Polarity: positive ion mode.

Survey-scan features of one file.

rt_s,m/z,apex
1330,199.029,1.3e6
1333,253.180,1.5e6
1336,199.988,2.9e6
1336,145.438,1.3e6
1340,184.985,1.4e6
1343,145.438,1.4e6
1346,182.985,1.8e6
1349,266.244,1.8e6
1349,277.965,1.7e6
1352,169.977,1.7e6
1359,237.185,2.1e6
1362,199.988,2.1e6
1362,277.965,1.7e6
1362,199.029,1.4e6
1365,236.939,3.4e6
1365,186.956,3.4e6
1374,266.244,2.3e6
1377,419.316,3.5e6
1381,520.340,2.8e6
1384,169.977,1.5e6
1384,199.029,1.3e6
1390,145.438,1.4e6
1393,266.244,2.3e6
1393,497.311,2.0e6
1396,478.293,4.5e6
1396,277.965,1.5e6
1400,145.439,1.5e6
1403,186.956,2.7e6
1403,199.987,1.5e6
1406,520.340,6.8e6
1406,259.190,2.7e6
1412,199.988,1.8e6
1412,182.985,1.3e6
1415,237.185,2.0e6
1418,238.188,1.3e6
1422,267.172,3.4e6
1422,368.292,2.2e6
1422,145.438,1.4e6
1425,277.965,1.4e6
1431,145.438,1.4e6
1434,227.983,5.2e6
1434,236.939,3.0e6
1434,447.347,2.1e6
1437,419.316,3.5e6
1437,266.244,2.3e6
1441,277.965,1.5e6
1444,182.985,1.6e6
1450,266.244,2.1e6
1450,363.310,2.1e6
1450,145.439,1.4e6
1453,454.293,5.6e6
1453,255.195,2.8e6
1456,447.347,2.0e6
1459,484.384,1.6e6
1463,496.340,8.1e6
1463,440.358,1.4e6
1463,182.985,1.3e6
1466,279.159,3.6e6
1466,419.316,3.5e6
1466,235.169,2.8e6
1469,145.439,1.4e6
1472,145.439,1.4e6
1475,169.977,1.3e6
1478,186.956,2.6e6
1478,239.143,1.6e6
1481,199.988,1.8e6
1481,145.438,1.3e6
1485,576.411,2.8e6
1485,277.965,1.3e6
1488,532.385,4.5e6
1488,266.244,2.3e6
1491,488.358,3.8e6
1497,145.439,1.5e6
1500,277.180,1.7e6
1507,145.439,1.3e6
1510,259.190,3.5e6
1510,182.985,1.5e6
1516,227.983,4.1e6
1519,266.244,2.7e6
1526,419.316,4.0e6
1529,236.939,2.0e6
1535,579.293,6.8e6
1535,358.201,1.4e6
1538,424.081,2.0e6
1538,301.136,1.9e6
1544,579.293,1.4e7
1544,380.279,3.4e6
1544,574.337,2.9e6
1544,279.154,1.7e6
1544,380.243,1.3e6
1548,279.159,4.6e7
1548,301.141,1.7e7
1548,579.293,1.3e7
1548,301.140,4.0e6
1548,139.581,2.1e6
1548,205.086,1.5e6
1551,447.347,2.0e6
1554,227.983,2.9e6
1557,145.440,1.5e6
1560,389.112,3.7e6
1560,266.244,1.8e6
1563,186.956,1.5e6
1567,237.185,1.8e6
1567,145.439,1.4e6
1567,285.206,1.4e6
1576,279.159,8.7e6
1576,237.185,3.3e6
1576,447.347,2.2e6
1576,145.440,1.4e6
1585,228.232,2.6e6
1589,285.206,2.1e6
1589,266.244,2.1e6
1589,319.284,1.5e6
1592,546.400,1.7e6
1598,319.284,2.7e6
1598,252.159,1.3e6
1608,239.143,3.7e6
1608,339.158,1.8e6
1611,226.159,2.0e6
1617,420.319,1.3e6
1626,279.159,4.4e6
1626,293.175,2.3e6
1626,349.201,1.8e6
1626,526.431,1.8e6
1626,241.216,1.7e6
1630,266.244,2.0e6
1633,394.353,1.3e6
1636,304.248,4.0e6
1636,600.468,1.4e6
1639,287.222,8.4e6
1642,305.251,3.1e6
1642,199.169,2.1e6
1642,388.306,1.6e6
1642,556.442,1.6e6
1645,526.431,3.6e6
1648,512.416,2.3e6
1648,738.431,2.1e6
1648,266.244,1.5e6
1648,145.440,1.4e6
1652,694.405,4.2e6
1652,330.243,1.4e6
1652,746.563,1.3e6
1655,403.233,8.6e6
1655,482.405,6.1e6
1655,425.215,3.4e6
1655,504.353,2.3e6
1655,702.537,1.9e6
1655,487.360,1.9e6
1658,650.378,5.0e6
1658,438.379,4.8e6
1658,424.363,2.7e6
1658,429.319,1.9e6
1661,606.352,6.8e6
1661,336.311,3.7e6
1661,380.337,3.1e6
1661,341.266,2.6e6
1661,145.440,1.5e6
1661,363.311,1.4e6
1661,385.292,1.4e6
1664,319.284,2.1e6
1664,297.240,1.4e6
1664,299.258,1.3e6
1667,562.326,4.8e6
1667,275.258,2.8e6
1667,292.285,2.0e6
1667,567.281,2.0e6
1667,615.487,1.3e6
1671,570.458,4.1e6
1671,518.300,2.8e6
1671,355.282,1.5e6
1671,523.255,1.5e6
1674,487.361,2.4e6
1677,526.431,6.4e6
1677,474.273,1.5e6
1680,483.409,3.3e6
1683,438.379,1.0e7
1683,465.379,1.9e6
1686,443.334,5.4e6
1686,421.352,2.5e6
1686,702.537,2.1e6
1686,452.395,1.6e6
1686,496.421,1.6e6
1689,482.405,1.2e7
1689,399.308,4.3e6
1689,355.282,3.1e6
1693,377.326,3.1e6
1693,658.510,2.8e6
1693,333.300,2.4e6
1693,395.356,1.6e6
1696,438.379,1.2e7
1696,350.326,4.3e6
1699,570.458,3.1e6
1699,614.484,3.1e6
1699,255.232,1.6e6
1702,447.347,2.6e6
1702,145.441,1.4e6
1705,464.292,3.6e6
1708,526.431,4.4e6
1708,599.231,1.5e6
1708,407.279,1.5e6
